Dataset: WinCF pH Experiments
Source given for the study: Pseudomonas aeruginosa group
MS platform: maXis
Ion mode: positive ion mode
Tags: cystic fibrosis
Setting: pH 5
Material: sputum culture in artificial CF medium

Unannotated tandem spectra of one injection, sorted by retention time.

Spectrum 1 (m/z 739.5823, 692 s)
Mz: 83.0506 height: 67
Mz: 177.0908 height: 88
Mz: 181.0504 height: 63
Mz: 182.0514 height: 57
Mz: 184.0776 height: 90
Mz: 205.0863 height: 198
Mz: 207.0983 height: 69
Mz: 223.0991 height: 124
Mz: 233.0848 height: 178
Mz: 251.0912 height: 1000
Mz: 252.0931 height: 209
Mz: 252.1489 height: 58
Mz: 269.1017 height: 854
Mz: 271.0976 height: 63
Mz: 290.1332 height: 57
Mz: 293.0988 height: 68
Mz: 306.1324 height: 117
Mz: 307.1320 height: 87
Mz: 308.1493 height: 557
Mz: 309.1518 height: 105
Mz: 330.1298 height: 59
Mz: 348.1451 height: 146
Mz: 349.1505 height: 62
Mz: 381.2295 height: 208
Mz: 422.2274 height: 81
Mz: 438.2918 height: 64
Mz: 482.5247 height: 61
Mz: 493.3546 height: 57

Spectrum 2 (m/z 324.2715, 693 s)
Mz: 99.0121 height: 229
Mz: 101.0182 height: 120
Mz: 107.0866 height: 118
Mz: 112.0197 height: 196
Mz: 114.0313 height: 103
Mz: 121.1024 height: 136
Mz: 122.0998 height: 99
Mz: 123.0902 height: 114
Mz: 133.1000 height: 136
Mz: 137.1320 height: 114
Mz: 141.0659 height: 132
Mz: 145.0675 height: 105
Mz: 149.1298 height: 85
Mz: 154.0663 height: 116
Mz: 157.1012 height: 89
Mz: 166.0092 height: 126
Mz: 168.1109 height: 128
Mz: 207.1047 height: 93
Mz: 208.0957 height: 89
Mz: 210.1309 height: 95
Mz: 215.8955 height: 161
Mz: 228.1449 height: 87
Mz: 266.2847 height: 128
Mz: 282.3162 height: 122
Mz: 284.1595 height: 114
Mz: 284.2902 height: 87
Mz: 309.3361 height: 118
Mz: 324.2706 height: 1000

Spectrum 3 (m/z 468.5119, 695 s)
Mz: 89.0198 height: 171
Mz: 93.0749 height: 141
Mz: 107.0432 height: 143
Mz: 118.0957 height: 157
Mz: 124.0845 height: 148
Mz: 160.1151 height: 143
Mz: 165.1240 height: 157
Mz: 166.1729 height: 152
Mz: 179.1152 height: 206
Mz: 216.0588 height: 145
Mz: 226.2495 height: 141
Mz: 230.2405 height: 131
Mz: 240.2718 height: 171
Mz: 254.2798 height: 319
Mz: 258.2798 height: 131
Mz: 268.2969 height: 129
Mz: 268.3253 height: 150
Mz: 282.3158 height: 143
Mz: 351.2651 height: 126
Mz: 361.2866 height: 159
Mz: 415.3983 height: 143
Mz: 450.5046 height: 288
Mz: 451.3174 height: 126
Mz: 451.5017 height: 187
Mz: 456.2081 height: 136
Mz: 466.4938 height: 180
Mz: 466.5330 height: 312
Mz: 468.5128 height: 1000

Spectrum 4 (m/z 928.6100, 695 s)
Mz: 111.0536 height: 96
Mz: 184.0693 height: 149
Mz: 207.1234 height: 194
Mz: 303.1386 height: 180
Mz: 387.1897 height: 97
Mz: 390.1879 height: 107
Mz: 391.1931 height: 150
Mz: 393.9822 height: 103
Mz: 403.1533 height: 87
Mz: 421.2283 height: 104
Mz: 482.5256 height: 87
Mz: 494.5635 height: 253
Mz: 495.5625 height: 105
Mz: 522.5967 height: 105
Mz: 523.5629 height: 132
Mz: 523.5960 height: 133
Mz: 536.5601 height: 141
Mz: 647.0273 height: 100
Mz: 659.4542 height: 97
Mz: 673.7680 height: 91
Mz: 810.6739 height: 112
Mz: 811.6950 height: 164
Mz: 850.6692 height: 105
Mz: 868.6417 height: 105
Mz: 925.5084 height: 89
Mz: 925.6485 height: 143
Mz: 926.3552 height: 89
Mz: 928.6081 height: 1000

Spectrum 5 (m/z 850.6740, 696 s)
Mz: 124.0847 height: 106
Mz: 125.1098 height: 28
Mz: 184.0740 height: 44
Mz: 186.8240 height: 27
Mz: 198.0627 height: 28
Mz: 207.9781 height: 39
Mz: 239.0942 height: 32
Mz: 264.2674 height: 33
Mz: 267.9968 height: 31
Mz: 277.0999 height: 30
Mz: 308.1519 height: 27
Mz: 311.3040 height: 36
Mz: 325.0860 height: 27
Mz: 355.0736 height: 38
Mz: 454.4977 height: 55
Mz: 483.5297 height: 42
Mz: 495.5659 height: 42
Mz: 515.4624 height: 34
Mz: 522.6049 height: 47
Mz: 558.2134 height: 29
Mz: 577.5286 height: 73
Mz: 578.5168 height: 30
Mz: 579.5349 height: 40
Mz: 656.6147 height: 30
Mz: 670.6198 height: 28
Mz: 847.6768 height: 39
Mz: 848.6364 height: 29
Mz: 850.6732 height: 1000

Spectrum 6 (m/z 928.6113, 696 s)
Mz: 101.8691 height: 148
Mz: 125.0675 height: 119
Mz: 185.1161 height: 158
Mz: 186.1345 height: 119
Mz: 208.1071 height: 125
Mz: 264.2805 height: 119
Mz: 277.2456 height: 123
Mz: 343.1060 height: 125
Mz: 372.1777 height: 131
Mz: 390.1953 height: 358
Mz: 391.1977 height: 237
Mz: 395.1514 height: 125
Mz: 396.4129 height: 175
Mz: 397.4228 height: 123
Mz: 450.2121 height: 135
Mz: 451.1968 height: 138
Mz: 467.3918 height: 119
Mz: 482.5273 height: 137
Mz: 483.5283 height: 177
Mz: 494.5654 height: 336
Mz: 521.3416 height: 125
Mz: 522.5919 height: 158
Mz: 551.3216 height: 185
Mz: 601.5114 height: 163
Mz: 607.3466 height: 150
Mz: 648.6572 height: 133
Mz: 848.6348 height: 131
Mz: 928.6105 height: 1000

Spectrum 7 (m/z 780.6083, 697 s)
Mz: 97.1009 height: 134
Mz: 101.0801 height: 128
Mz: 146.9803 height: 126
Mz: 158.0144 height: 126
Mz: 184.0717 height: 1000
Mz: 185.0764 height: 140
Mz: 186.0748 height: 140
Mz: 308.1534 height: 191
Mz: 320.1552 height: 150
Mz: 383.2808 height: 126
Mz: 478.2972 height: 122
Mz: 482.5252 height: 211
Mz: 483.5359 height: 124
Mz: 494.5728 height: 195
Mz: 497.4050 height: 122
Mz: 569.4186 height: 126
Mz: 577.5236 height: 126
Mz: 579.5909 height: 128
Mz: 599.5139 height: 142
Mz: 663.3914 height: 207
Mz: 665.4050 height: 128
Mz: 723.5054 height: 193
Mz: 725.5028 height: 136
Mz: 776.5340 height: 234
Mz: 777.5411 height: 124
Mz: 778.5317 height: 173
Mz: 778.6664 height: 177
Mz: 778.8143 height: 161

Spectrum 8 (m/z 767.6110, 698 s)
Mz: 113.1052 height: 179
Mz: 184.0684 height: 308
Mz: 223.0898 height: 179
Mz: 235.0960 height: 179
Mz: 251.0916 height: 396
Mz: 263.8532 height: 147
Mz: 269.1023 height: 1000
Mz: 270.1077 height: 188
Mz: 282.2869 height: 179
Mz: 307.0824 height: 588
Mz: 308.0532 height: 154
Mz: 308.1455 height: 396
Mz: 311.1113 height: 177
Mz: 325.0890 height: 265
Mz: 326.1567 height: 201
Mz: 348.1409 height: 190
Mz: 381.1564 height: 219
Mz: 395.3160 height: 165
Mz: 494.5626 height: 247
Mz: 577.5170 height: 158
Mz: 606.5405 height: 170
Mz: 627.5342 height: 201
Mz: 629.5438 height: 197
Mz: 725.5110 height: 192
Mz: 726.5007 height: 204
Mz: 763.6277 height: 156
Mz: 765.4841 height: 163
Mz: 767.6039 height: 330

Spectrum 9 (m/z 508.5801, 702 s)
Mz: 99.1189 height: 16
Mz: 101.0705 height: 18
Mz: 107.0843 height: 15
Mz: 143.0867 height: 16
Mz: 153.0929 height: 17
Mz: 210.2227 height: 16
Mz: 240.2657 height: 47
Mz: 254.2823 height: 31
Mz: 255.2873 height: 18
Mz: 256.2587 height: 19
Mz: 256.3022 height: 59
Mz: 258.2760 height: 27
Mz: 264.2673 height: 42
Mz: 268.2981 height: 36
Mz: 282.3137 height: 19
Mz: 283.3134 height: 21
Mz: 284.2973 height: 24
Mz: 285.3094 height: 16
Mz: 286.3085 height: 18
Mz: 296.3316 height: 15
Mz: 308.3329 height: 16
Mz: 310.3432 height: 16
Mz: 356.2599 height: 16
Mz: 437.3060 height: 15
Mz: 492.5500 height: 41
Mz: 493.5472 height: 30
Mz: 506.5583 height: 24
Mz: 508.5788 height: 1000

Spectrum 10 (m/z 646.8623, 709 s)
Mz: 124.1299 height: 435
Mz: 125.1420 height: 861
Mz: 211.1375 height: 583
Mz: 226.1582 height: 556
Mz: 226.8794 height: 463
Mz: 227.1790 height: 472
Mz: 262.2025 height: 556
Mz: 271.3286 height: 426
Mz: 323.3163 height: 417
Mz: 363.4199 height: 426
Mz: 410.4987 height: 454
Mz: 442.3822 height: 444
Mz: 454.6729 height: 444
Mz: 467.7166 height: 528
Mz: 476.0001 height: 500
Mz: 514.6893 height: 565
Mz: 522.8040 height: 417
Mz: 523.7590 height: 463
Mz: 536.5309 height: 750
Mz: 536.7767 height: 463
Mz: 537.7842 height: 417
Mz: 545.5441 height: 444
Mz: 589.6635 height: 444
Mz: 601.7121 height: 491
Mz: 601.7853 height: 407
Mz: 632.8858 height: 1000
Mz: 643.7884 height: 407
Mz: 646.8676 height: 806

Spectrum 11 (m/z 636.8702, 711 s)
Mz: 100.8627 height: 88
Mz: 101.1065 height: 84
Mz: 105.1098 height: 71
Mz: 123.1656 height: 75
Mz: 161.1170 height: 179
Mz: 165.1128 height: 81
Mz: 165.1731 height: 79
Mz: 179.1380 height: 200
Mz: 197.1561 height: 93
Mz: 207.1454 height: 272
Mz: 218.1979 height: 74
Mz: 220.1768 height: 82
Mz: 225.1605 height: 1000
Mz: 225.2005 height: 121
Mz: 226.1626 height: 123
Mz: 236.2198 height: 75
Mz: 243.1761 height: 96
Mz: 264.2222 height: 478
Mz: 265.2274 height: 121
Mz: 355.3443 height: 119
Mz: 591.8088 height: 74
Mz: 602.8193 height: 73
Mz: 611.7155 height: 73
Mz: 618.8652 height: 92
Mz: 620.8249 height: 99
Mz: 634.8292 height: 128
Mz: 634.9662 height: 98
Mz: 636.8784 height: 75

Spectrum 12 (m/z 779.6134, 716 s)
Mz: 127.0583 height: 125
Mz: 136.0655 height: 133
Mz: 141.0634 height: 119
Mz: 146.9842 height: 112
Mz: 184.0737 height: 748
Mz: 246.1409 height: 125
Mz: 256.1309 height: 135
Mz: 273.2976 height: 114
Mz: 274.1468 height: 188
Mz: 284.1424 height: 129
Mz: 292.1514 height: 195
Mz: 302.1338 height: 260
Mz: 320.1492 height: 1000
Mz: 320.2225 height: 138
Mz: 321.1579 height: 324
Mz: 338.1572 height: 240
Mz: 338.2114 height: 125
Mz: 415.2566 height: 157
Mz: 441.1850 height: 140
Mz: 450.2831 height: 258
Mz: 482.5247 height: 127
Mz: 494.5814 height: 189
Mz: 508.5801 height: 169
Mz: 522.5912 height: 214
Mz: 723.4767 height: 121
Mz: 776.6127 height: 133
Mz: 777.6636 height: 153
Mz: 779.6164 height: 371

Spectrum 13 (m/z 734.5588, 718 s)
Mz: 45.0483 height: 131
Mz: 94.0458 height: 139
Mz: 97.0967 height: 130
Mz: 101.0721 height: 139
Mz: 124.0867 height: 130
Mz: 184.0740 height: 231
Mz: 192.0738 height: 124
Mz: 195.1745 height: 127
Mz: 226.1788 height: 133
Mz: 256.1331 height: 193
Mz: 274.1407 height: 213
Mz: 284.1299 height: 179
Mz: 291.2220 height: 133
Mz: 302.1403 height: 157
Mz: 306.1352 height: 185
Mz: 320.1487 height: 1000
Mz: 343.7459 height: 127
Mz: 345.1792 height: 420
Mz: 454.4916 height: 227
Mz: 482.5263 height: 137
Mz: 494.5580 height: 265
Mz: 495.5719 height: 125
Mz: 503.4859 height: 131
Mz: 522.5926 height: 241
Mz: 590.5540 height: 133
Mz: 591.5350 height: 149
Mz: 732.7972 height: 145
Mz: 734.5624 height: 131

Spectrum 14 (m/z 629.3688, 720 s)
Mz: 81.0639 height: 132
Mz: 95.0836 height: 132
Mz: 125.0869 height: 121
Mz: 132.1081 height: 117
Mz: 138.0990 height: 147
Mz: 165.1616 height: 139
Mz: 169.1218 height: 145
Mz: 262.1313 height: 145
Mz: 264.2657 height: 433
Mz: 264.3115 height: 132
Mz: 265.1427 height: 199
Mz: 300.1424 height: 123
Mz: 301.1369 height: 123
Mz: 313.2766 height: 125
Mz: 323.2925 height: 234
Mz: 347.3035 height: 139
Mz: 352.2890 height: 134
Mz: 403.3232 height: 128
Mz: 405.3258 height: 125
Mz: 487.2220 height: 151
Mz: 496.3602 height: 125
Mz: 497.2764 height: 117
Mz: 588.4413 height: 158
Mz: 605.3561 height: 113
Mz: 626.6389 height: 119
Mz: 627.5250 height: 125
Mz: 627.5639 height: 180
Mz: 629.3718 height: 1000

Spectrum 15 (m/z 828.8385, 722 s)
Mz: 95.1004 height: 43
Mz: 184.1049 height: 178
Mz: 185.1084 height: 48
Mz: 247.2849 height: 99
Mz: 249.2932 height: 33
Mz: 252.3115 height: 221
Mz: 253.3168 height: 57
Mz: 264.3150 height: 1000
Mz: 265.3168 height: 223
Mz: 266.3207 height: 42
Mz: 282.3280 height: 149
Mz: 283.3326 height: 74
Mz: 366.4370 height: 51
Mz: 384.4545 height: 68
Mz: 385.4571 height: 39
Mz: 618.7286 height: 189
Mz: 619.7303 height: 122
Mz: 630.7288 height: 698
Mz: 631.7314 height: 371
Mz: 632.7402 height: 149
Mz: 633.7480 height: 44
Mz: 648.7423 height: 477
Mz: 649.7473 height: 219
Mz: 650.7456 height: 74
Mz: 810.8204 height: 331
Mz: 811.8269 height: 145
Mz: 812.8316 height: 52
Mz: 813.8339 height: 33

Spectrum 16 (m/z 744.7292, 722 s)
Mz: 184.1049 height: 740
Mz: 211.1142 height: 158
Mz: 223.1322 height: 190
Mz: 231.1677 height: 151
Mz: 233.1208 height: 188
Mz: 246.1408 height: 165
Mz: 252.3137 height: 350
Mz: 254.2947 height: 183
Mz: 264.3169 height: 680
Mz: 265.3127 height: 234
Mz: 282.3286 height: 344
Mz: 300.3495 height: 172
Mz: 333.3060 height: 155
Mz: 423.3148 height: 200
Mz: 522.6797 height: 271
Mz: 534.6153 height: 264
Mz: 546.6213 height: 824
Mz: 547.6163 height: 183
Mz: 548.6521 height: 169
Mz: 564.6336 height: 499
Mz: 573.5921 height: 151
Mz: 605.6542 height: 1000
Mz: 606.6550 height: 390
Mz: 666.6432 height: 195
Mz: 688.6459 height: 188
Mz: 705.6033 height: 162
Mz: 726.7326 height: 172
Mz: 741.6940 height: 169

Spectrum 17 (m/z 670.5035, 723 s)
Mz: 118.0876 height: 62
Mz: 127.1507 height: 40
Mz: 149.0817 height: 44
Mz: 152.1163 height: 41
Mz: 156.1404 height: 41
Mz: 175.0950 height: 42
Mz: 177.0910 height: 101
Mz: 199.2205 height: 42
Mz: 204.1416 height: 45
Mz: 206.0711 height: 41
Mz: 221.0839 height: 61
Mz: 226.2579 height: 40
Mz: 249.1490 height: 41
Mz: 282.2759 height: 68
Mz: 313.2745 height: 41
Mz: 334.1315 height: 56
Mz: 338.2641 height: 56
Mz: 446.2477 height: 67
Mz: 558.3787 height: 246
Mz: 559.3831 height: 86
Mz: 560.3846 height: 61
Mz: 560.4155 height: 48
Mz: 652.6230 height: 48
Mz: 653.6269 height: 46
Mz: 654.6319 height: 48
Mz: 667.4094 height: 44
Mz: 668.6169 height: 50
Mz: 670.5015 height: 1000

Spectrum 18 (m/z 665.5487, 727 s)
Mz: 105.0703 height: 57
Mz: 121.0643 height: 123
Mz: 122.0673 height: 54
Mz: 174.1267 height: 158
Mz: 177.1305 height: 67
Mz: 187.1101 height: 50
Mz: 202.1239 height: 89
Mz: 204.1379 height: 531
Mz: 205.1435 height: 119
Mz: 226.0757 height: 43
Mz: 230.1215 height: 64
Mz: 248.1295 height: 100
Mz: 249.1314 height: 48
Mz: 250.1443 height: 99
Mz: 252.2694 height: 84
Mz: 264.2705 height: 260
Mz: 265.2763 height: 116
Mz: 276.1242 height: 1000
Mz: 277.1285 height: 243
Mz: 282.2785 height: 62
Mz: 283.2808 height: 48
Mz: 292.3004 height: 48
Mz: 294.1338 height: 328
Mz: 550.3479 height: 55
Mz: 607.3979 height: 48
Mz: 661.4585 height: 45
Mz: 662.4717 height: 93
Mz: 663.4740 height: 101

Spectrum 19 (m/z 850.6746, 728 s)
Mz: 109.1026 height: 57
Mz: 124.1025 height: 49
Mz: 184.0710 height: 83
Mz: 185.0758 height: 58
Mz: 199.0668 height: 43
Mz: 234.0740 height: 40
Mz: 279.0627 height: 46
Mz: 282.2897 height: 43
Mz: 297.0992 height: 49
Mz: 320.1488 height: 42
Mz: 322.1505 height: 41
Mz: 407.1673 height: 40
Mz: 407.2315 height: 40
Mz: 439.1924 height: 51
Mz: 450.2844 height: 44
Mz: 462.2068 height: 60
Mz: 549.4877 height: 59
Mz: 551.5021 height: 55
Mz: 552.5214 height: 68
Mz: 575.4284 height: 47
Mz: 575.4963 height: 55
Mz: 576.5057 height: 55
Mz: 577.5199 height: 106
Mz: 601.5170 height: 49
Mz: 680.4576 height: 46
Mz: 732.5239 height: 45
Mz: 848.8015 height: 50
Mz: 850.6738 height: 1000

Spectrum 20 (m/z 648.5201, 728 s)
Mz: 85.0259 height: 65
Mz: 96.0793 height: 65
Mz: 127.1459 height: 79
Mz: 146.8086 height: 75
Mz: 151.0929 height: 68
Mz: 174.1279 height: 122
Mz: 177.1263 height: 161
Mz: 181.0505 height: 241
Mz: 184.0685 height: 70
Mz: 199.0612 height: 102
Mz: 202.1232 height: 184
Mz: 204.1395 height: 590
Mz: 205.1408 height: 144
Mz: 238.1517 height: 63
Mz: 248.1260 height: 132
Mz: 248.1633 height: 71
Mz: 250.1463 height: 93
Mz: 252.2676 height: 162
Mz: 262.1104 height: 91
Mz: 264.2691 height: 1000
Mz: 265.2741 height: 258
Mz: 276.1234 height: 794
Mz: 277.1272 height: 177
Mz: 282.2810 height: 239
Mz: 295.1394 height: 114
Mz: 632.6327 height: 254
Mz: 645.5558 height: 110
Mz: 646.6226 height: 86

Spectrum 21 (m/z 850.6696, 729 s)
Mz: 101.0686 height: 39
Mz: 124.0818 height: 40
Mz: 169.7999 height: 49
Mz: 184.0725 height: 44
Mz: 247.2452 height: 39
Mz: 259.2141 height: 37
Mz: 283.2307 height: 42
Mz: 289.2912 height: 41
Mz: 310.2758 height: 46
Mz: 390.1550 height: 48
Mz: 402.1478 height: 42
Mz: 457.1793 height: 40
Mz: 549.4855 height: 62
Mz: 550.4797 height: 51
Mz: 551.4954 height: 97
Mz: 575.4221 height: 49
Mz: 575.5037 height: 52
Mz: 576.4517 height: 46
Mz: 576.4995 height: 37
Mz: 577.5150 height: 72
Mz: 593.4188 height: 41
Mz: 604.2859 height: 39
Mz: 658.8447 height: 38
Mz: 712.7648 height: 49
Mz: 743.6174 height: 54
Mz: 755.6453 height: 39
Mz: 820.8728 height: 39
Mz: 850.6690 height: 1000

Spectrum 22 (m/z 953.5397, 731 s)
Mz: 149.0536 height: 66
Mz: 171.0745 height: 56
Mz: 309.3388 height: 66
Mz: 415.1751 height: 122
Mz: 443.2243 height: 56
Mz: 480.2545 height: 74
Mz: 521.3178 height: 65
Mz: 528.2977 height: 66
Mz: 563.2249 height: 1000
Mz: 563.3416 height: 99
Mz: 564.2285 height: 698
Mz: 565.2346 height: 278
Mz: 581.2371 height: 67
Mz: 619.2878 height: 652
Mz: 620.2905 height: 350
Mz: 621.3006 height: 77
Mz: 670.4948 height: 56
Mz: 675.3479 height: 566
Mz: 676.3540 height: 289
Mz: 677.3563 height: 79
Mz: 729.2897 height: 264
Mz: 730.2963 height: 102
Mz: 731.2999 height: 90
Mz: 731.4118 height: 484
Mz: 732.4191 height: 161
Mz: 734.4138 height: 82
Mz: 786.5347 height: 58
Mz: 949.6426 height: 57

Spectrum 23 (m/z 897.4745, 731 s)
Mz: 83.0466 height: 132
Mz: 118.0848 height: 144
Mz: 312.2721 height: 151
Mz: 366.2110 height: 151
Mz: 393.3704 height: 135
Mz: 399.2946 height: 132
Mz: 415.1764 height: 210
Mz: 417.1824 height: 148
Mz: 490.6519 height: 185
Mz: 494.5432 height: 144
Mz: 513.2388 height: 142
Mz: 517.8153 height: 146
Mz: 563.2228 height: 1000
Mz: 563.2960 height: 187
Mz: 564.2257 height: 320
Mz: 566.2580 height: 132
Mz: 603.5341 height: 189
Mz: 605.5355 height: 205
Mz: 615.4951 height: 160
Mz: 619.2880 height: 507
Mz: 675.3555 height: 683
Mz: 675.4110 height: 160
Mz: 712.3145 height: 288
Mz: 729.2863 height: 139
Mz: 732.4031 height: 169
Mz: 768.3334 height: 169
Mz: 893.7258 height: 178
Mz: 895.7236 height: 292

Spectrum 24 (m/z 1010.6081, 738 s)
Mz: 172.0778 height: 165
Mz: 204.1663 height: 150
Mz: 205.1246 height: 165
Mz: 415.1730 height: 271
Mz: 416.1861 height: 160
Mz: 448.9109 height: 145
Mz: 477.4033 height: 147
Mz: 524.5840 height: 158
Mz: 563.2292 height: 1000
Mz: 564.2335 height: 323
Mz: 577.8755 height: 204
Mz: 619.2887 height: 584
Mz: 620.2956 height: 393
Mz: 621.3023 height: 212
Mz: 675.1384 height: 137
Mz: 675.3547 height: 793
Mz: 675.4536 height: 145
Mz: 676.3632 height: 331
Mz: 684.6599 height: 160
Mz: 729.2943 height: 512
Mz: 730.2960 height: 261
Mz: 731.3041 height: 235
Mz: 731.4147 height: 506
Mz: 732.4216 height: 403
Mz: 767.3367 height: 233
Mz: 787.4919 height: 171
Mz: 788.4662 height: 194
Mz: 823.4243 height: 142

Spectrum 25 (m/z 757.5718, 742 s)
Mz: 81.0682 height: 165
Mz: 86.0613 height: 170
Mz: 124.1006 height: 139
Mz: 135.0432 height: 134
Mz: 164.0028 height: 143
Mz: 167.1438 height: 137
Mz: 184.0734 height: 1000
Mz: 223.0626 height: 214
Mz: 246.1671 height: 143
Mz: 264.2687 height: 134
Mz: 281.0555 height: 174
Mz: 285.0056 height: 152
Mz: 291.1664 height: 128
Mz: 314.3006 height: 130
Mz: 320.1494 height: 218
Mz: 371.1011 height: 163
Mz: 416.0327 height: 148
Mz: 482.5319 height: 161
Mz: 494.5681 height: 214
Mz: 506.0932 height: 137
Mz: 515.3770 height: 172
Mz: 523.6016 height: 165
Mz: 536.5839 height: 150
Mz: 578.4549 height: 156
Mz: 717.5074 height: 150
Mz: 753.6041 height: 189
Mz: 754.7929 height: 289
Mz: 757.5712 height: 980

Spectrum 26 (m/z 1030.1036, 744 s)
Mz: 270.9803 height: 59
Mz: 315.0268 height: 56
Mz: 339.2335 height: 49
Mz: 369.3466 height: 49
Mz: 380.2177 height: 59
Mz: 423.1989 height: 62
Mz: 449.2019 height: 48
Mz: 451.1167 height: 56
Mz: 486.5243 height: 68
Mz: 494.5319 height: 979
Mz: 495.5358 height: 345
Mz: 495.5640 height: 227
Mz: 496.5382 height: 126
Mz: 509.5812 height: 64
Mz: 536.5758 height: 1000
Mz: 537.5812 height: 373
Mz: 538.5898 height: 115
Mz: 538.6254 height: 91
Mz: 540.5850 height: 63
Mz: 664.4948 height: 49
Mz: 750.5724 height: 58
Mz: 765.5355 height: 49
Mz: 835.6791 height: 53
Mz: 866.6115 height: 68
Mz: 914.2143 height: 51
Mz: 961.6099 height: 65
Mz: 1025.7607 height: 51
Mz: 1027.6715 height: 54

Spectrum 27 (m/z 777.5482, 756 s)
Mz: 89.0598 height: 135
Mz: 124.0884 height: 158
Mz: 184.0722 height: 1000
Mz: 221.0969 height: 119
Mz: 238.0510 height: 136
Mz: 267.0848 height: 291
Mz: 285.0980 height: 209
Mz: 286.1062 height: 127
Mz: 365.2283 height: 135
Mz: 385.7767 height: 135
Mz: 389.3143 height: 138
Mz: 455.3145 height: 119
Mz: 459.3189 height: 125
Mz: 473.4464 height: 119
Mz: 494.5388 height: 417
Mz: 495.5312 height: 205
Mz: 495.5571 height: 216
Mz: 522.5941 height: 234
Mz: 663.4099 height: 160
Mz: 663.4549 height: 119
Mz: 717.5344 height: 144
Mz: 726.4745 height: 142
Mz: 736.4904 height: 121
Mz: 757.5647 height: 127
Mz: 775.5364 height: 885
Mz: 775.6120 height: 343
Mz: 775.8346 height: 164
Mz: 777.5474 height: 651

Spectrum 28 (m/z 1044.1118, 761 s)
Mz: 101.0678 height: 191
Mz: 124.0887 height: 95
Mz: 132.1016 height: 95
Mz: 169.2049 height: 112
Mz: 190.1008 height: 103
Mz: 294.1705 height: 105
Mz: 308.3011 height: 105
Mz: 383.2592 height: 107
Mz: 493.2131 height: 114
Mz: 494.5656 height: 97
Mz: 497.4114 height: 95
Mz: 508.5439 height: 976
Mz: 509.5418 height: 700
Mz: 510.5524 height: 531
Mz: 511.5652 height: 195
Mz: 512.6080 height: 97
Mz: 522.5924 height: 252
Mz: 535.5741 height: 116
Mz: 536.5732 height: 1000
Mz: 537.1439 height: 103
Mz: 537.5773 height: 522
Mz: 538.5791 height: 183
Mz: 544.2390 height: 119
Mz: 815.7053 height: 102
Mz: 877.7106 height: 124
Mz: 879.7464 height: 112
Mz: 907.7753 height: 103
Mz: 913.7518 height: 102

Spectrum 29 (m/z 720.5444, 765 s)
Mz: 93.0658 height: 83
Mz: 120.9672 height: 82
Mz: 124.9924 height: 90
Mz: 184.0720 height: 502
Mz: 216.1641 height: 98
Mz: 246.1015 height: 96
Mz: 264.2460 height: 86
Mz: 265.1613 height: 86
Mz: 349.3137 height: 89
Mz: 494.5658 height: 227
Mz: 496.2946 height: 169
Mz: 497.2801 height: 83
Mz: 498.2931 height: 86
Mz: 509.5362 height: 105
Mz: 510.5524 height: 85
Mz: 522.5972 height: 88
Mz: 548.4077 height: 116
Mz: 549.3279 height: 93
Mz: 558.3378 height: 96
Mz: 563.4111 height: 88
Mz: 605.5521 height: 108
Mz: 606.5479 height: 121
Mz: 608.4168 height: 459
Mz: 609.4143 height: 152
Mz: 610.4146 height: 156
Mz: 635.0173 height: 98
Mz: 718.8257 height: 262
Mz: 720.5416 height: 1000

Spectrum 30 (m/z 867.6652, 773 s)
Mz: 101.0679 height: 194
Mz: 124.0866 height: 162
Mz: 184.0757 height: 207
Mz: 243.8971 height: 164
Mz: 246.2310 height: 151
Mz: 259.0899 height: 219
Mz: 277.1079 height: 196
Mz: 287.0870 height: 263
Mz: 323.1107 height: 1000
Mz: 341.1174 height: 151
Mz: 342.1433 height: 182
Mz: 344.1574 height: 216
Mz: 360.1463 height: 216
Mz: 362.1589 height: 579
Mz: 379.1756 height: 178
Mz: 380.1708 height: 259
Mz: 397.1844 height: 234
Mz: 436.2306 height: 185
Mz: 454.2346 height: 158
Mz: 456.1693 height: 160
Mz: 492.2946 height: 185
Mz: 509.3080 height: 295
Mz: 548.3658 height: 164
Mz: 549.0543 height: 173
Mz: 551.4930 height: 158
Mz: 740.5433 height: 171
Mz: 864.6937 height: 191
Mz: 865.6894 height: 196
